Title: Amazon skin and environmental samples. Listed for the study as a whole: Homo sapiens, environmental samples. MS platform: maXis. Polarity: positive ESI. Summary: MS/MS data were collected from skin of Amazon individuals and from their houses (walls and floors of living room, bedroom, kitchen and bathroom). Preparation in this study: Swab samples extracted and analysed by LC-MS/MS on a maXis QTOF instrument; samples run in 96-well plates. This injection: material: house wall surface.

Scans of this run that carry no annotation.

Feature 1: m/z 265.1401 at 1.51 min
* 118.0461/38
* 121.0610/31
* 153.0945/36
* 161.0924/31
* 181.0137/33
* 193.1092/31
* 198.0553/32
* 200.1086/35
* 205.0831/35
* 248.1353/32
* 249.1512/34
* 255.1012/35
* 256.0706/32
* 265.1371/100

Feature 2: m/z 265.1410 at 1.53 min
* 106.9745/34
* 107.0814/33
* 109.0655/31
* 134.0805/30
* 139.1084/32
* 165.0938/35
* 167.1128/42
* 194.0637/33
* 205.0748/33
* 208.1036/30
* 209.0310/29
* 246.1104/31
* 248.1105/71
* 265.1403/100

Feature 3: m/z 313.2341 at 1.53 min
* 109.0966/14
* 162.9474/19
* 165.0963/15
* 181.0193/15
* 183.0996/19
* 194.9676/15
* 238.9586/16
* 241.8932/15
* 261.1156/14
* 277.0576/19
* 291.0826/18
* 302.6910/15
* 311.2349/14
* 313.2328/100

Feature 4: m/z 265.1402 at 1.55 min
* 98.9808/52
* 144.1165/68
* 154.0110/52
* 160.0671/50
* 167.1024/49
* 171.1199/53
* 197.0215/57
* 198.0693/57
* 207.1181/54
* 209.0481/54
* 224.1240/54
* 247.1280/49
* 248.1099/100
* 249.1474/66

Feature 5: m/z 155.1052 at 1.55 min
* 85.0302/29
* 95.0488/31
* 109.0612/25
* 113.0268/31
* 120.0504/26
* 133.0488/27
* 137.0204/61
* 137.0641/24
* 137.0909/26
* 138.0224/29
* 141.0211/30
* 143.0588/44
* 145.0392/25
* 155.1066/100

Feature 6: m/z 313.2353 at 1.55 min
* 115.0906/11
* 138.9747/10
* 149.1331/10
* 154.0504/10
* 166.0709/13
* 181.0860/9
* 183.0972/15
* 187.0765/10
* 191.0374/9
* 197.0885/12
* 202.1047/9
* 210.1331/10
* 238.0374/9
* 313.2382/100

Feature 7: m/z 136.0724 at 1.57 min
* 94.0630/15
* 95.0489/33
* 97.0284/28
* 100.9917/25
* 106.9908/27
* 107.0854/26
* 113.0542/19
* 114.9711/20
* 124.0121/22
* 126.9561/13
* 136.0731/100

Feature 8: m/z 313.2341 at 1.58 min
* 97.0303/13
* 115.0841/17
* 125.0948/32
* 135.1021/14
* 137.0896/14
* 155.1156/18
* 157.0829/13
* 178.0860/14
* 185.0426/16
* 212.9145/17
* 261.1184/15
* 285.0559/15
* 295.1863/17
* 313.2313/100

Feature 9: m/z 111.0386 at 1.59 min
* 97.0264/24
* 99.0121/100

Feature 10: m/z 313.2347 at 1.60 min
* 79.0527/16
* 112.0251/19
* 113.0691/15
* 151.1207/22
* 183.0914/16
* 193.0181/22
* 203.0327/16
* 224.1729/18
* 238.1662/16
* 247.0436/16
* 257.1311/18
* 274.0773/16
* 294.0612/17
* 313.2371/100

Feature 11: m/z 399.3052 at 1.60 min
* 178.9787/19
* 183.0630/20
* 183.0974/22
* 190.1070/21
* 215.0149/22
* 251.0657/26
* 264.0889/18
* 277.1202/25
* 300.1711/22
* 330.0429/19
* 353.1663/20
* 356.1952/21
* 365.1127/18
* 399.3067/100

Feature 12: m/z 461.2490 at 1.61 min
* 95.0490/24
* 142.0997/24
* 183.0989/100
* 201.0715/24
* 220.1253/25
* 249.1579/43
* 256.0675/25
* 279.1149/24
* 280.1833/24
* 288.1930/23
* 300.1505/23
* 301.1388/46
* 365.1051/24
* 445.1779/22

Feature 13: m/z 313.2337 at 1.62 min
* 110.0747/14
* 169.1258/16
* 180.0895/15
* 190.1317/15
* 199.1480/18
* 227.1414/15
* 232.8911/16
* 235.1080/15
* 253.1712/14
* 271.0479/16
* 283.1127/15
* 284.1104/15
* 311.1926/17
* 313.2343/100

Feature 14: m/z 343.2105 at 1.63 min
* 114.0946/27
* 162.0350/24
* 173.0471/31
* 180.0948/24
* 181.0867/27
* 183.0984/100
* 184.1004/27
* 200.0833/28
* 211.0708/26
* 231.1075/24
* 274.1037/26
* 301.1394/24
* 307.1482/28
* 341.0991/26

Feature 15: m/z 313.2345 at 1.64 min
* 99.1154/22
* 111.0782/20
* 114.0904/33
* 131.0590/24
* 139.0497/19
* 151.0744/21
* 152.0411/21
* 161.0900/19
* 169.0871/21
* 169.1259/23
* 171.0861/23
* 183.0945/28
* 213.0888/21
* 313.2351/100

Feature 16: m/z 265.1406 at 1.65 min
* 97.0657/23
* 138.0412/27
* 160.0319/23
* 167.0770/22
* 179.0958/23
* 183.0980/26
* 190.0440/26
* 191.0841/22
* 200.9871/26
* 236.0907/27
* 246.1758/22
* 249.1577/22
* 254.1085/23
* 265.1439/100

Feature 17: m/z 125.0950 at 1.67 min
* 81.0359/27
* 83.0854/20
* 84.9581/30
* 90.0180/28
* 97.1012/28
* 101.0305/30
* 102.0281/16
* 107.0844/50
* 125.0966/100

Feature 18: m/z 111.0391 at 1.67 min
* 88.0203/74
* 96.0109/96
* 99.0164/100
* 99.0896/19
* 111.0413/61

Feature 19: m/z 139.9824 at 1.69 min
* 82.0250/33
* 95.0858/42
* 97.0636/61
* 97.9903/39
* 109.0445/24
* 111.0131/47
* 116.9642/37
* 118.0461/77
* 121.0216/26
* 122.9649/18
* 123.0818/33
* 126.0438/9
* 126.9615/46
* 139.9811/100

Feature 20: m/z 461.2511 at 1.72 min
* 137.0664/35
* 183.1003/43
* 185.0859/30
* 198.9711/30
* 205.0688/28
* 213.0364/28
* 223.0609/54
* 275.1446/42
* 276.1513/33
* 298.0633/35
* 301.1382/100
* 302.1440/46
* 345.1017/29
* 380.2368/33

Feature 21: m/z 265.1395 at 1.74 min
* 99.0460/34
* 109.1027/32
* 135.0813/29
* 136.0790/28
* 149.0909/29
* 159.0743/30
* 162.0855/29
* 177.9482/28
* 183.0119/31
* 212.1494/29
* 237.1302/30
* 249.1207/41
* 253.1237/31
* 265.1427/100

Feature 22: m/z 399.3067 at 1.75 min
* 99.0460/17
* 101.0964/19
* 146.0488/18
* 181.0825/22
* 199.0731/18
* 213.0828/19
* 214.9995/20
* 228.9847/20
* 239.0892/30
* 245.1006/18
* 260.9836/19
* 299.1566/18
* 381.1367/18
* 399.3090/100

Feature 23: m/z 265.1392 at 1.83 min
* 107.0730/18
* 178.9946/20
* 203.0921/19
* 205.0346/18
* 216.0648/20
* 221.1528/18
* 222.1533/20
* 225.1066/20
* 247.1247/21
* 248.0256/17
* 248.1136/33
* 249.1091/32
* 263.1269/21
* 265.1397/100

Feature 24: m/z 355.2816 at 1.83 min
* 183.0656/30
* 183.0963/29
* 184.1054/28
* 197.0744/26
* 199.0693/25
* 207.0464/32
* 217.0625/28
* 221.0789/27
* 223.0906/27
* 228.0620/35
* 311.0942/26
* 313.2122/38
* 339.2143/27
* 355.2830/100

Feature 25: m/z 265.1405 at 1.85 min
* 85.0613/38
* 97.0970/34
* 133.1016/58
* 153.0749/31
* 161.0993/33
* 175.1047/59
* 185.1239/34
* 197.0857/32
* 209.1132/48
* 223.1323/37
* 241.0074/34
* 249.1150/42
* 249.2672/31
* 265.1400/100

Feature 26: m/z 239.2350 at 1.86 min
* 85.0999/87
* 99.0448/89
* 107.0855/72
* 111.0802/71
* 154.9895/87
* 180.0537/80
* 181.0459/68
* 181.0896/100
* 181.1931/68
* 199.0106/68
* 209.0366/71
* 211.0708/79
* 211.2037/69
* 227.9391/86

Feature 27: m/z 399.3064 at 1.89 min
* 113.0692/33
* 163.0895/34
* 167.0742/35
* 181.0850/40
* 192.1024/31
* 199.0752/73
* 201.0802/33
* 217.0920/31
* 239.0846/33
* 256.0900/40
* 273.1108/44
* 321.1398/31
* 337.1600/35
* 399.3118/100

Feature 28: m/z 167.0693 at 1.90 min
* 84.9604/28
* 116.9695/29
* 120.0819/55
* 124.0852/31
* 126.9540/30
* 138.0621/29
* 142.9898/33
* 144.9626/47
* 149.0252/56
* 149.0618/38
* 149.0991/37
* 149.9657/29
* 158.0312/32
* 167.0655/100

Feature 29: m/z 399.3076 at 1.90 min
* 101.1005/25
* 143.0114/21
* 202.9846/29
* 215.0405/21
* 233.1217/21
* 239.0845/25
* 245.0883/27
* 262.0897/26
* 301.0720/25
* 316.1041/21
* 320.1749/25
* 342.0618/24
* 397.1406/24
* 399.3104/100

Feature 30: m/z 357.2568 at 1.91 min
* 149.0943/36
* 157.1253/28
* 181.0874/29
* 183.0969/42
* 185.0914/35
* 198.0274/31
* 222.1623/36
* 227.0185/29
* 229.0750/39
* 254.1021/29
* 299.2625/30
* 329.1984/31
* 355.2762/64
* 357.2595/100

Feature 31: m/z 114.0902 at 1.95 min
* 92.0399/10
* 97.0646/22
* 99.8669/6
* 114.0908/100

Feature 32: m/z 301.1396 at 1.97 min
* 97.0617/11
* 125.0949/11
* 137.0621/27
* 137.0944/11
* 147.0428/12
* 181.0699/12
* 202.0565/13
* 211.0505/11
* 221.1854/11
* 247.0654/13
* 261.0607/11
* 282.2502/11
* 283.1828/11
* 301.1380/100

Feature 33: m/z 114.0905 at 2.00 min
* 85.0668/11
* 86.0986/8
* 97.0617/9
* 114.0902/100

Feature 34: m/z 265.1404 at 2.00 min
* 91.0527/44
* 98.9768/36
* 133.1085/37
* 165.0869/40
* 175.9991/42
* 205.1376/48
* 207.0609/39
* 209.1142/46
* 218.0391/43
* 218.0772/45
* 239.0353/37
* 243.1532/42
* 249.1448/59
* 265.1393/100

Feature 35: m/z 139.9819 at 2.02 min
* 95.0839/38
* 98.9574/29
* 99.0322/36
* 107.9967/21
* 108.9512/16
* 112.0272/21
* 116.9648/20
* 121.0295/27
* 122.9672/26
* 123.0378/24
* 125.0171/23
* 126.9679/27
* 138.0481/25
* 139.9812/100

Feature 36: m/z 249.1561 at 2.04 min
* 86.0580/16
* 123.0774/15
* 127.0772/13
* 146.9946/14
* 149.0967/17
* 175.1127/13
* 190.1029/25
* 195.1118/13
* 203.0497/13
* 209.0682/13
* 214.0417/18
* 216.9864/18
* 230.0570/16
* 249.1552/100

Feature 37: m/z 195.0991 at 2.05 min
* 93.0689/20
* 115.9988/22
* 123.1105/21
* 133.0626/18
* 139.0754/23
* 150.0620/29
* 151.0401/20
* 153.9507/23
* 164.0689/23
* 171.0730/19
* 173.0811/24
* 179.1084/20
* 181.0619/25
* 195.0967/100

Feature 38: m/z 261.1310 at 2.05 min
* 123.0399/11
* 155.1380/12
* 165.1319/9
* 184.1379/10
* 189.0805/12
* 192.0692/9
* 193.0043/10
* 202.1515/12
* 226.1118/10
* 237.0049/11
* 245.0634/9
* 245.1225/9
* 251.0815/9
* 261.1294/100

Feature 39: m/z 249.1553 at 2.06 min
* 108.9949/8
* 110.1018/8
* 139.0403/9
* 151.0378/11
* 157.0482/8
* 183.0120/8
* 191.0017/7
* 207.0552/8
* 212.1322/9
* 221.0437/8
* 223.0611/9
* 227.0521/12
* 233.1491/7
* 249.1564/100

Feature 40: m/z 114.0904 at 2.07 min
* 104.0117/15
* 114.0902/100

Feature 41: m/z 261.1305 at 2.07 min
* 109.0301/11
* 111.1096/10
* 143.1040/11
* 146.0634/13
* 167.1050/14
* 175.0641/10
* 181.0754/10
* 183.0939/11
* 192.0114/14
* 198.1478/10
* 207.1353/10
* 216.1644/10
* 227.1684/12
* 261.1312/100

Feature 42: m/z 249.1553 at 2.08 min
* 130.1276/8
* 143.1111/11
* 179.0533/8
* 179.0799/8
* 181.0941/7
* 185.0915/7
* 190.0961/7
* 204.0653/7
* 213.1004/6
* 226.0990/7
* 231.0805/10
* 232.0576/8
* 233.1595/12
* 249.1557/100

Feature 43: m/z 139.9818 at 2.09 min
* 85.0632/16
* 97.0630/14
* 97.9606/11
* 97.9865/10
* 111.0831/12
* 116.9640/26
* 117.0160/6
* 117.9685/18
* 119.1504/5
* 121.9734/14
* 122.9673/8
* 126.9630/15
* 129.0435/16
* 139.9814/100

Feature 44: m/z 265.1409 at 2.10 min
* 83.0837/26
* 98.9749/24
* 107.0711/29
* 119.0354/31
* 157.0307/31
* 163.1098/37
* 173.0629/26
* 205.1317/26
* 231.1380/25
* 246.1446/26
* 247.1625/29
* 249.1180/50
* 254.1212/24
* 265.1423/100

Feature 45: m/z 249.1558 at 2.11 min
* 81.0718/8
* 134.1058/8
* 164.0582/8
* 175.1115/8
* 187.0467/12
* 187.1636/12
* 207.0095/10
* 209.0453/8
* 209.1143/9
* 221.1146/8
* 225.0788/11
* 228.1223/8
* 237.0203/8
* 249.1570/100

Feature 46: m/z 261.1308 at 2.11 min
* 95.0839/12
* 125.0572/16
* 148.0693/15
* 151.0988/17
* 162.0021/14
* 168.0340/11
* 185.1158/11
* 196.1630/12
* 221.1560/11
* 225.1593/12
* 235.0533/11
* 236.9897/12
* 257.1122/13
* 261.1331/100

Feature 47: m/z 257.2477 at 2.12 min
* 87.0457/38
* 137.0589/52
* 147.0429/34
* 150.0912/34
* 151.0744/35
* 171.9818/46
* 175.0641/38
* 177.1071/44
* 192.1299/43
* 201.1534/35
* 201.1816/34
* 215.1484/41
* 221.1560/34
* 257.2496/100

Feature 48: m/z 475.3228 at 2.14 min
* 133.0443/19
* 176.1013/21
* 195.0647/21
* 199.0919/15
* 209.1028/21
* 249.1542/100
* 250.1609/37
* 251.1276/15
* 267.1281/18
* 278.1439/15
* 285.0394/18
* 302.1386/26
* 381.0943/16
* 414.3471/16

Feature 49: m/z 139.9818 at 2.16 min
* 81.0707/32
* 84.9624/30
* 88.0166/22
* 95.0847/22
* 97.0630/40
* 97.9904/20
* 98.9535/22
* 102.9923/26
* 116.9661/46
* 120.9737/21
* 121.9695/20
* 122.0694/24
* 123.0797/18
* 139.9823/100

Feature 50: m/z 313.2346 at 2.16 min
* 91.0546/19
* 95.0859/18
* 135.1138/21
* 136.0351/19
* 149.0603/33
* 169.1156/19
* 171.0029/18
* 183.1032/23
* 247.0574/20
* 266.0343/21
* 271.0088/23
* 286.0911/19
* 297.1490/19
* 313.2349/100

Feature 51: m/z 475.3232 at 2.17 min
* 139.0380/14
* 183.0497/13
* 209.0856/11
* 249.1557/100
* 250.1630/36
* 267.1530/13
* 277.1408/12
* 286.0911/11
* 301.1366/29
* 301.1641/11
* 322.1024/11
* 339.1378/11
* 364.0235/12
* 413.1624/14

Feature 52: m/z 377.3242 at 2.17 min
* 124.9883/24
* 177.1140/49
* 195.1237/24
* 214.0389/25
* 225.0471/27
* 239.2353/26
* 249.1606/25
* 269.0389/31
* 329.1697/24
* 337.0760/25
* 355.2071/33
* 361.1616/23
* 375.1250/23
* 377.3210/100

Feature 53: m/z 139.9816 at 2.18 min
* 94.0747/24
* 95.0452/21
* 95.0845/18
* 97.0641/18
* 100.0339/21
* 110.0080/21
* 111.0824/22
* 113.0608/24
* 114.0883/19
* 116.9654/28
* 121.0270/25
* 121.9677/32
* 125.0194/20
* 139.9822/100

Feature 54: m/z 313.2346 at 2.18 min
* 125.0906/15
* 127.1143/15
* 135.1162/18
* 156.1129/14
* 160.0723/14
* 192.0694/16
* 211.0421/13
* 224.9745/14
* 241.0808/15
* 265.1758/15
* 271.0417/17
* 293.2167/13
* 311.1368/20
* 313.2383/100

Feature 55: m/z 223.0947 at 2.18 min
* 97.1049/20
* 111.0803/19
* 113.0587/22
* 119.0506/23
* 135.1185/20
* 137.0945/22
* 159.9641/19
* 161.0118/23
* 177.9749/19
* 184.0706/21
* 192.0170/20
* 205.1232/26
* 207.1040/21
* 223.0937/100

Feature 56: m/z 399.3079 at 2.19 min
* 149.0240/23
* 161.0724/23
* 185.0754/25
* 199.0756/60
* 215.0582/23
* 225.1117/23
* 227.0188/27
* 243.1100/25
* 323.0666/27
* 345.1392/25
* 353.0135/26
* 353.0980/23
* 357.2244/27
* 399.3059/100

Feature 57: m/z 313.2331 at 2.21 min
* 91.0546/20
* 110.1039/19
* 114.0904/25
* 125.0927/20
* 148.9851/23
* 176.0519/21
* 187.1310/22
* 205.0775/20
* 239.1307/19
* 261.0898/19
* 284.8986/26
* 285.0999/22
* 295.0850/25
* 313.2322/100

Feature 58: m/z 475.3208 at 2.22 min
* 127.0705/16
* 133.0558/11
* 173.0681/11
* 249.1010/11
* 249.1578/100
* 250.1585/11
* 256.0231/12
* 267.1639/11
* 279.1794/13
* 282.0902/11
* 291.0826/17
* 301.1486/20
* 429.2949/11
* 468.1043/12

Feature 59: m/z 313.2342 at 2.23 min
* 123.1127/21
* 127.0391/20
* 133.1061/24
* 149.0651/24
* 150.1009/24
* 162.0628/19
* 207.9830/23
* 227.0574/21
* 235.0745/25
* 248.9565/20
* 251.2075/22
* 263.1689/24
* 293.2026/20
* 313.2331/100

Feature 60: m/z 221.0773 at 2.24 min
* 109.0716/73
* 137.0595/87
* 139.1129/94
* 144.0711/100
* 150.0644/70
* 154.9944/80
* 179.1090/73
* 180.0921/82
* 190.0795/99
* 194.0442/71
* 208.0834/89
* 209.0049/70
* 210.1014/91
* 221.0761/68

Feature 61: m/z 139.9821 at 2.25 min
* 95.0471/15
* 95.0820/15
* 98.9583/35
* 113.0988/16
* 116.9687/18
* 120.0352/16
* 121.0283/21
* 121.9693/17
* 126.9764/11
* 127.0504/21
* 139.9833/100

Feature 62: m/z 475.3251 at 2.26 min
* 150.0255/9
* 195.0620/8
* 195.1036/9
* 221.0437/9
* 249.1568/100
* 250.1593/20
* 270.0148/9
* 280.1935/8
* 289.0612/9
* 292.0534/8
* 311.1086/9
* 317.0664/10
* 317.2115/8
* 453.1159/9

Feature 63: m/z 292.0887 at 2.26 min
* 123.0429/76
* 123.1194/13
* 139.0391/100
* 147.0442/19
* 151.0918/14
* 161.0591/15
* 165.0561/39
* 179.0682/18
* 205.0861/13
* 207.0673/34
* 236.9958/13
* 244.8861/15
* 249.0727/13
* 292.0888/15

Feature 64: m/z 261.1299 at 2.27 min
* 114.0841/8
* 127.1154/8
* 136.1209/8
* 143.1043/8
* 151.0256/10
* 170.0606/7
* 174.1054/8
* 180.1350/8
* 185.1213/7
* 199.1033/9
* 215.9979/8
* 242.1067/8
* 242.1747/8
* 261.1289/100

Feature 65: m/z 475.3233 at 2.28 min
* 176.9262/10
* 236.0358/10
* 248.1387/12
* 249.1569/100
* 250.1582/25
* 251.1560/15
* 270.9827/8
* 281.9634/9
* 291.0894/10
* 295.2388/12
* 301.1362/15
* 312.0562/9
* 319.0804/8
* 351.0961/10

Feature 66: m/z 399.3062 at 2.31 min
* 138.0646/23
* 205.0919/25
* 209.0771/25
* 214.1233/23
* 220.1373/23
* 223.0345/29
* 229.0858/23
* 241.1518/28
* 249.1356/23
* 293.0125/24
* 325.1246/23
* 353.0845/28
* 353.1443/25
* 399.3073/100

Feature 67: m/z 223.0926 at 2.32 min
* 95.0882/16
* 149.0895/16
* 155.9762/17
* 165.0886/23
* 167.0433/16
* 171.1251/16
* 205.1146/16
* 206.0838/17
* 207.1051/22
* 207.1455/16
* 210.0987/17
* 211.0507/18
* 211.0853/19
* 223.0939/100

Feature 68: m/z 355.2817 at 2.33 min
* 139.1107/24
* 159.0476/22
* 190.0331/24
* 194.0831/25
* 197.1332/28
* 211.0911/29
* 223.0997/24
* 257.2492/26
* 268.1201/34
* 278.1407/30
* 336.0147/24
* 336.2844/24
* 353.2704/28
* 355.2828/100

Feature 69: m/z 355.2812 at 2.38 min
* 137.0596/24
* 163.0540/24
* 173.1388/25
* 176.1443/23
* 183.0989/37
* 199.0864/21
* 218.0715/23
* 260.1431/21
* 266.0214/22
* 314.0752/28
* 324.0821/29
* 337.2878/21
* 340.1160/22
* 355.2829/100

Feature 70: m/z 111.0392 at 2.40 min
* 87.0003/51
* 88.0259/67
* 99.0113/100

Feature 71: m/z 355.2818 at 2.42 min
* 135.1161/27
* 203.0271/24
* 207.0151/23
* 207.0666/22
* 216.9953/24
* 222.0527/26
* 233.0746/22
* 235.0990/25
* 282.0467/23
* 301.1812/23
* 339.3244/26
* 345.0872/21
* 353.2747/22
* 355.2835/100

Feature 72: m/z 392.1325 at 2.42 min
* 113.1326/22
* 149.0229/40
* 151.0376/21
* 152.0705/22
* 209.0711/28
* 249.1605/37
* 303.0841/100
* 304.0942/24
* 306.0760/19
* 307.0333/25
* 356.3041/19
* 370.2094/20
* 377.3197/26
* 387.8810/26

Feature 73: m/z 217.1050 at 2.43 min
* 87.0420/67
* 98.0593/60
* 99.0797/58
* 112.0841/61
* 113.0628/100
* 115.9646/62
* 144.0787/73
* 158.0862/65
* 177.1112/62
* 183.0987/67
* 205.1003/66
* 207.0609/87
* 209.0683/63
* 213.0104/61

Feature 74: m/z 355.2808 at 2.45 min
* 177.0636/21
* 206.1493/23
* 211.1748/19
* 212.0898/19
* 223.9943/20
* 240.0661/20
* 267.0501/20
* 269.0518/20
* 275.1085/24
* 278.1140/23
* 290.1267/19
* 314.0750/19
* 350.6974/25
* 355.2775/100

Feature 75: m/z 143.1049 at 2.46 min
* 82.0232/13
* 85.0599/15
* 97.0617/19
* 97.9706/27
* 98.0651/23
* 107.0874/19
* 116.9664/15
* 124.0851/14
* 125.0585/23
* 125.0995/100
* 141.0446/24

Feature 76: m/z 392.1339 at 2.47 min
* 175.0350/35
* 176.1019/34
* 180.0814/34
* 196.1433/35
* 197.0753/36
* 202.1469/34
* 207.0922/37
* 211.0273/35
* 214.0764/36
* 295.1052/33
* 297.1270/43
* 303.0826/100
* 312.1259/36
* 346.0625/40

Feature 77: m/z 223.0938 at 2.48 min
* 94.0630/20
* 95.0490/19
* 121.1004/20
* 137.0920/35
* 147.0307/22
* 155.0761/24
* 165.0629/26
* 169.0844/25
* 173.0104/20
* 181.0833/23
* 205.1222/28
* 210.0409/23
* 220.0574/26
* 223.0965/100

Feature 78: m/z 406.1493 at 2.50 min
* 97.0617/12
* 137.0578/12
* 151.0377/12
* 161.0647/12
* 181.0714/14
* 209.0825/18
* 232.0574/16
* 247.0654/14
* 252.0494/14
* 267.0825/13
* 275.1479/14
* 300.1710/13
* 303.0856/100
* 319.1617/13

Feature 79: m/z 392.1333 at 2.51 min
* 97.0264/6
* 123.0435/8
* 139.0387/10
* 139.0918/5
* 149.0230/9
* 151.0393/13
* 165.0552/6
* 167.0319/6
* 181.0472/8
* 219.0970/7
* 290.1605/6
* 303.0870/100
* 304.0935/6
* 373.2180/6

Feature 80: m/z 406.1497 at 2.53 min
* 104.0695/16
* 113.0712/7
* 137.0548/6
* 139.0391/8
* 151.0391/29
* 165.0534/6
* 181.0481/5
* 193.0469/6
* 207.0644/6
* 209.0997/7
* 225.1099/7
* 303.0859/100
* 304.0869/18
* 406.1516/8

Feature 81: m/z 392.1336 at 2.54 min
* 125.0926/16
* 151.0377/34
* 154.0874/14
* 158.0811/15
* 167.0326/25
* 184.0595/15
* 193.0815/17
* 209.0756/17
* 231.0681/22
* 233.0457/15
* 246.1580/14
* 303.0849/100
* 304.0868/14
* 320.1106/15

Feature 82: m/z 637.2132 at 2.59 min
* 123.0422/24
* 139.0368/20
* 165.0559/16
* 166.0568/9
* 179.0752/7
* 183.0685/7
* 185.0760/6
* 207.0665/15
* 273.0734/6
* 291.0860/100
* 292.0888/23
* 293.0868/6
* 409.1854/5
* 457.1661/6

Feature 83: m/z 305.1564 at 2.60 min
* 137.0593/19
* 138.0624/5
* 147.0429/3
* 153.0611/2
* 169.0461/9
* 178.0889/2
* 213.1033/2
* 217.0392/2
* 220.0663/17
* 238.0780/17
* 274.0642/2
* 289.0970/2
* 303.1186/2
* 305.1577/100

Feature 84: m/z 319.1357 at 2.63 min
* 115.0394/6
* 182.0611/5
* 183.0550/6
* 192.0775/5
* 194.0555/8
* 197.0810/12
* 209.0808/10
* 210.0861/5
* 227.0874/5
* 261.1326/10
* 262.1351/5
* 281.1001/5
* 282.1049/5
* 319.1359/100

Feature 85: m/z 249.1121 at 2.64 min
* 86.0960/18
* 95.0490/15
* 107.0813/17
* 150.1375/16
* 151.0475/17
* 153.0749/15
* 171.0809/15
* 189.0896/19
* 203.0754/15
* 204.0810/23
* 205.1002/17
* 218.0361/15
* 239.0691/18
* 249.1128/100

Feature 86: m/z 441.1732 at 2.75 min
* 113.0371/5
* 123.0069/6
* 124.0432/6
* 133.1245/6
* 160.1098/5
* 163.0640/5
* 165.0604/5
* 186.0908/5
* 217.1563/7
* 281.0925/5
* 301.1515/6
* 334.2058/6
* 427.1020/5
* 441.1725/100

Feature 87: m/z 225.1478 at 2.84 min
* 99.0401/78
* 114.0627/66
* 123.0771/82
* 135.0790/57
* 146.0618/57
* 155.0687/100
* 165.1293/64
* 172.1225/49
* 181.0459/66
* 202.0622/73
* 207.1376/100
* 209.0829/79
* 209.1581/70
* 225.1450/93

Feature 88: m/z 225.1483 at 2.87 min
* 109.1027/90
* 123.0796/58
* 137.0711/48
* 149.0957/71
* 155.0705/77
* 165.1302/50
* 183.1006/69
* 189.1277/100
* 207.1033/53
* 207.1364/69
* 209.0825/61
* 209.1496/53
* 213.1707/83
* 225.1450/100

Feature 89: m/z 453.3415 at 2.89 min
* 91.0583/9
* 181.0497/10
* 182.1543/20
* 185.0871/9
* 207.0693/13
* 209.1645/11
* 210.1467/26
* 271.0988/10
* 312.1013/10
* 326.2786/16
* 435.3329/20
* 436.3398/11
* 451.2157/18
* 453.3412/100

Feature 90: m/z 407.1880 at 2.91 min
* 147.0597/9
* 167.0699/12
* 170.0941/8
* 181.0859/10
* 223.0887/9
* 235.0935/8
* 245.1629/9
* 246.9779/8
* 249.1125/11
* 318.1006/10
* 349.1889/14
* 350.1857/10
* 405.1743/12
* 407.1880/100

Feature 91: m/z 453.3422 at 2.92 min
* 120.0634/12
* 149.0626/13
* 210.1481/37
* 254.1017/20
* 265.1463/16
* 303.0055/11
* 326.2762/13
* 336.2310/17
* 337.2290/15
* 433.2621/11
* 435.3319/40
* 436.3358/19
* 451.2156/34
* 453.3423/100
